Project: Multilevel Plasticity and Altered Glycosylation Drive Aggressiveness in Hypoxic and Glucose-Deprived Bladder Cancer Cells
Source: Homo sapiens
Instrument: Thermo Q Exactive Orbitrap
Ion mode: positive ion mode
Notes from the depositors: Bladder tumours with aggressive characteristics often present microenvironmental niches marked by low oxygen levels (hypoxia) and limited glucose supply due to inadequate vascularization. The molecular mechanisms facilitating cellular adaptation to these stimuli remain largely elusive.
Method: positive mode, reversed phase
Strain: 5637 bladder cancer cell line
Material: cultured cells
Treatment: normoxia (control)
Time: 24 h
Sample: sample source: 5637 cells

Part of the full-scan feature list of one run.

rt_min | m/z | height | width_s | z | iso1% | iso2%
2.41 | 109.065 | 1.9e5 | 214 | - | - | -
2.41 | 136.017 | 1.8e5 | 10 | - | - | -
2.41 | 229.144 | 1.0e5 | 8 | - | - | -
2.41 | 162.974 | 9.1e4 | 126 | - | - | -
2.41 | 190.123 | 7.6e4 | 21 | - | - | -
2.41 | 80.025 | 7.4e4 | 28 | - | - | -
2.41 | 140.115 | 7.0e4 | 40 | - | - | -
2.43 | 139.123 | 2.0e5 | 9 | - | - | -
2.43 | 98.539 | 6.8e4 | 21 | - | - | -
2.45 | 113.970 | 1.0e5 | 47 | - | - | -
2.45 | 154.978 | 6.4e4 | 11 | - | - | -
2.48 | 72.938 | 2.5e5 | 308 | - | - | -
2.48 | 105.034 | 9.0e4 | 40 | - | - | -
2.48 | 154.985 | 8.0e4 | 13 | - | - | -
2.48 | 130.043 | 7.0e4 | 15 | - | - | -
2.48 | 127.021 | 6.9e4 | 23 | - | - | -
2.48 | 164.115 | 6.4e4 | 18 | - | - | -
2.48 | 175.112 | 5.9e4 | 19 | - | - | -
2.50 | 136.016 | 2.1e5 | 37 | - | - | -
2.50 | 169.086 | 2.1e5 | 29 | - | - | -
2.50 | 113.960 | 1.8e5 | 23 | - | - | -
2.52 | 152.071 | 6.6e4 | 9 | - | - | -
2.52 | 109.076 | 6.1e4 | 16 | - | - | -
2.54 | 223.154 | 1.8e5 | 8 | - | - | -
2.54 | 237.170 | 9.5e4 | 8 | - | - | -
2.54 | 204.045 | 8.1e4 | 28 | - | - | -
2.54 | 127.047 | 7.3e4 | 14 | - | - | -
2.54 | 136.084 | 6.1e4 | 8 | - | - | -
2.54 | 182.919 | 5.7e4 | 11 | - | - | -
2.56 | 109.011 | 8.0e4 | 45 | - | - | -
2.56 | 249.185 | 7.3e4 | 28 | - | - | -
2.56 | 537.166 | 6.3e4 | 8 | - | - | -
2.56 | 164.107 | 6.1e4 | 35 | - | - | -
2.56 | 146.039 | 5.8e4 | 9 | - | - | -
2.56 | 115.958 | 5.5e4 | 9 | - | - | -
2.58 | 162.071 | 1.8e5 | 185 | - | - | -
2.58 | 127.982 | 7.8e4 | 29 | - | - | -
2.58 | 199.180 | 7.4e4 | 13 | - | - | -
2.58 | 205.159 | 6.1e4 | 9 | - | - | -
2.58 | 91.025 | 5.8e4 | 23 | - | - | -
2.58 | 302.914 | 5.7e4 | 8 | - | - | -
2.60 | 143.045 | 8.0e4 | 11 | - | - | -
2.60 | 197.117 | 6.4e4 | 10 | - | - | -
2.60 | 188.143 | 6.1e4 | 20 | - | - | -
2.60 | 183.138 | 5.8e4 | 6 | - | - | -
2.62 | 136.005 | 1.2e5 | 43 | - | - | -
2.62 | 195.102 | 1.0e5 | 152 | - | - | -
2.62 | 113.951 | 9.7e4 | 43 | - | - | -
2.62 | 166.991 | 7.8e4 | 20 | - | - | -
2.62 | 151.097 | 7.8e4 | 60 | - | - | -
2.62 | 193.159 | 6.5e4 | 23 | - | - | -
2.62 | 125.991 | 6.4e4 | 18 | - | - | -
2.62 | 149.030 | 5.5e4 | 9 | - | - | -
2.64 | 347.204 | 3.4e5 | 6 | - | - | -
2.64 | 90.009 | 3.1e5 | 23 | - | - | -
2.64 | 126.091 | 1.1e5 | 316 | - | - | -
2.64 | 108.001 | 7.5e4 | 38 | - | - | -
2.64 | 126.024 | 6.8e4 | 9 | - | - | -
2.64 | 309.948 | 6.4e4 | 11 | - | - | -
2.64 | 183.051 | 6.1e4 | 9 | - | - | -
2.64 | 114.124 | 5.3e4 | 9 | - | - | -
2.66 | 113.996 | 1.9e5 | 94 | - | - | -
2.66 | 110.051 | 7.1e4 | 13 | - | - | -
2.66 | 74.531 | 6.8e4 | 21 | - | - | -
2.69 | 140.951 | 2.4e5 | 294 | - | - | -
2.69 | 154.967 | 1.4e5 | 253 | - | - | -
2.69 | 216.123 | 1.1e5 | 10 | - | - | -
2.69 | 113.970 | 1.0e5 | 36 | - | - | -
2.69 | 289.927 | 6.3e4 | 31 | - | - | -
2.69 | 249.939 | 5.4e4 | 11 | - | - | -
2.71 | 153.091 | 3.5e5 | 46 | - | - | -
2.71 | 182.190 | 2.5e5 | 5 | - | - | -
2.71 | 270.042 | 2.5e5 | 6 | - | - | -
2.71 | 125.964 | 1.8e5 | 299 | - | - | -
2.71 | 181.086 | 1.5e5 | 18 | - | - | -
2.71 | 193.122 | 1.2e5 | 23 | - | - | -
2.71 | 199.097 | 1.0e5 | 16 | - | - | -
2.71 | 98.516 | 1.0e5 | 62 | - | - | -
2.71 | 136.029 | 9.5e4 | 59 | - | - | -
2.71 | 103.017 | 9.5e4 | 124 | - | - | -
2.71 | 246.170 | 8.4e4 | 6 | - | - | -
2.73 | 512.476 | 1.2e5 | 43 | - | - | -
2.73 | 164.126 | 6.2e4 | 20 | - | - | -
2.75 | 193.050 | 1.9e5 | 5 | - | - | -
2.75 | 207.174 | 8.9e4 | 141 | - | - | -
2.75 | 99.513 | 8.2e4 | 39 | - | - | -
2.75 | 136.031 | 7.6e4 | 16 | - | - | -
2.75 | 130.043 | 7.3e4 | 63 | - | - | -
2.75 | 182.977 | 6.7e4 | 20 | - | - | -
2.75 | 149.940 | 6.6e4 | 13 | - | - | -
2.75 | 610.183 | 6.4e4 | 29 | - | - | -
2.77 | 172.133 | 2.2e5 | 11 | - | - | -
2.77 | 256.063 | 1.7e5 | 5 | - | - | -
2.77 | 159.117 | 6.6e4 | 14 | - | - | -
2.79 | 140.002 | 2.4e5 | 253 | - | - | -
2.79 | 135.979 | 2.3e5 | 50 | - | - | -
2.79 | 194.115 | 1.9e5 | 10 | - | - | -
2.79 | 168.124 | 9.5e4 | 39 | - | - | -
2.79 | 197.154 | 9.2e4 | 60 | - | - | -
2.79 | 177.091 | 8.9e4 | 79 | - | - | -
2.79 | 281.095 | 7.8e4 | 8 | - | - | -
2.79 | 138.091 | 7.3e4 | 23 | - | - | -
2.79 | 202.017 | 6.4e4 | 10 | - | - | -
2.79 | 114.059 | 6.3e4 | 11 | - | - | -
2.81 | 153.139 | 2.6e5 | 6 | - | - | -
2.81 | 113.968 | 1.7e5 | 133 | - | - | -
2.81 | 132.537 | 1.3e5 | 57 | - | - | -
2.83 | 199.988 | 8.6e4 | 21 | - | - | -
2.83 | 149.117 | 7.0e4 | 42 | - | - | -
2.83 | 153.054 | 6.8e4 | 35 | - | - | -
2.83 | 162.100 | 6.7e4 | 28 | - | - | -
2.83 | 107.071 | 6.6e4 | 34 | - | - | -
2.83 | 91.055 | 6.0e4 | 15 | - | - | -
2.85 | 308.080 | 3.3e5 | 9 | - | - | -
2.85 | 147.080 | 3.1e5 | 11 | - | - | -
2.85 | 135.061 | 2.2e5 | 8 | - | - | -
2.85 | 143.551 | 1.7e5 | 8 | - | - | -
2.85 | 265.016 | 1.6e5 | 9 | - | - | -
2.85 | 189.110 | 1.2e5 | 10 | - | - | -
2.85 | 283.026 | 1.1e5 | 6 | - | - | -
2.85 | 423.977 | 1.0e5 | 6 | - | - | -
2.85 | 113.977 | 7.4e4 | 13 | - | - | -
2.85 | 181.159 | 7.1e4 | 19 | - | - | -
2.85 | 136.084 | 6.9e4 | 10 | - | - | -
2.87 | 113.961 | 1.3e5 | 8 | - | - | -
2.90 | 273.167 | 2.5e5 | 10 | - | - | -
2.90 | 184.133 | 1.6e5 | 4 | - | - | -
2.90 | 120.528 | 7.7e4 | 23 | - | - | -
2.90 | 129.055 | 5.8e4 | 19 | - | - | -
2.92 | 280.993 | 6.5e4 | 20 | - | - | -
2.94 | 121.029 | 2.0e5 | 6 | - | - | -
2.94 | 147.034 | 1.9e5 | 191 | - | - | -
2.94 | 113.960 | 1.5e5 | 26 | - | - | -
2.94 | 309.126 | 1.5e5 | 6 | - | - | -
2.94 | 171.102 | 1.4e5 | 45 | - | - | -
2.94 | 199.029 | 6.5e4 | 16 | - | - | -
2.96 | 167.143 | 8.3e4 | 89 | - | - | -
2.96 | 82.020 | 6.7e4 | 14 | - | - | -
2.96 | 148.076 | 6.6e4 | 10 | - | - | -
2.98 | 135.980 | 1.9e5 | 10 | - | - | -
2.98 | 197.117 | 8.2e4 | 11 | - | - | -
2.98 | 127.047 | 7.7e4 | 23 | - | - | -
2.98 | 149.060 | 6.2e4 | 30 | - | - | -
2.98 | 104.009 | 5.8e4 | 11 | - | - | -
3.00 | 150.091 | 9.9e4 | 805 | - | - | -
3.00 | 249.185 | 8.4e4 | 6 | - | - | -
3.00 | 183.052 | 6.9e4 | 11 | - | - | -
3.00 | 101.985 | 6.9e4 | 24 | - | - | -
3.00 | 302.914 | 5.8e4 | 16 | - | - | -
3.00 | 142.004 | 5.6e4 | 11 | - | - | -
3.02 | 90.009 | 3.1e5 | 10 | - | - | -
3.02 | 128.514 | 7.3e4 | 31 | - | - | -
3.02 | 149.940 | 6.6e4 | 18 | - | - | -
3.02 | 90.075 | 6.4e4 | 38 | - | - | -
3.02 | 193.159 | 6.0e4 | 10 | - | - | -
3.04 | 262.238 | 2.0e5 | 5 | - | - | -
3.04 | 98.515 | 1.0e5 | 45 | - | - | -
3.04 | 74.531 | 9.4e4 | 8 | - | - | -
3.04 | 222.961 | 8.2e4 | 157 | - | - | -
3.04 | 127.982 | 7.3e4 | 16 | - | - | -
3.04 | 168.110 | 6.9e4 | 9 | - | - | -
3.06 | 383.264 | 2.3e5 | 10 | - | - | -
3.06 | 158.949 | 1.1e5 | 239 | - | - | -
3.06 | 225.109 | 7.7e4 | 18 | - | - | -
3.06 | 165.051 | 7.6e4 | 26 | - | - | -
3.06 | 110.105 | 7.3e4 | 56 | - | - | -
3.06 | 133.927 | 6.1e4 | 8 | - | - | -
3.06 | 204.045 | 5.8e4 | 7 | - | - | -
3.06 | 232.928 | 5.7e4 | 10 | - | - | -
3.08 | 154.938 | 1.3e5 | 70 | - | - | -
3.08 | 267.157 | 1.2e5 | 9 | - | - | -
3.08 | 178.159 | 1.1e5 | 34 | - | - | -
3.08 | 405.246 | 9.7e4 | 7 | - | - | -
3.08 | 162.949 | 9.3e4 | 153 | - | - | -
3.08 | 227.164 | 9.1e4 | 5 | - | - | -
3.08 | 182.920 | 7.0e4 | 44 | - | - | -
3.08 | 233.011 | 6.4e4 | 10 | - | - | -
3.08 | 224.927 | 6.3e4 | 8 | - | - | -
3.08 | 331.896 | 6.0e4 | 10 | - | - | -
3.08 | 141.914 | 5.9e4 | 20 | - | - | -
3.08 | 93.070 | 5.3e4 | 8 | - | - | -
3.10 | 121.029 | 1.9e5 | 27 | - | - | -
3.10 | 185.117 | 1.2e5 | 25 | - | - | -
3.10 | 239.089 | 9.9e4 | 6 | - | - | -
3.10 | 209.154 | 9.5e4 | 15 | - | - | -
3.10 | 512.475 | 8.2e4 | 20 | - | - | -
3.10 | 109.076 | 8.0e4 | 8 | - | - | -
3.10 | 98.487 | 7.6e4 | 78 | - | - | -
3.10 | 117.960 | 6.3e4 | 44 | - | - | -
3.12 | 90.009 | 3.4e5 | 15 | - | - | -
3.12 | 217.107 | 2.3e5 | 10 | - | - | -
3.12 | 113.961 | 1.4e5 | 14 | - | - | -
3.12 | 220.182 | 1.4e5 | 411 | - | - | -
3.12 | 254.047 | 9.2e4 | 9 | - | - | -
3.12 | 146.039 | 6.8e4 | 76 | - | - | -
3.12 | 164.115 | 5.3e4 | 8 | - | - | -
3.15 | 218.952 | 1.1e5 | 166 | - | - | -
3.15 | 329.933 | 7.6e4 | 16 | - | - | -
3.15 | 153.055 | 7.0e4 | 14 | - | - | -
3.15 | 91.055 | 6.9e4 | 13 | - | - | -
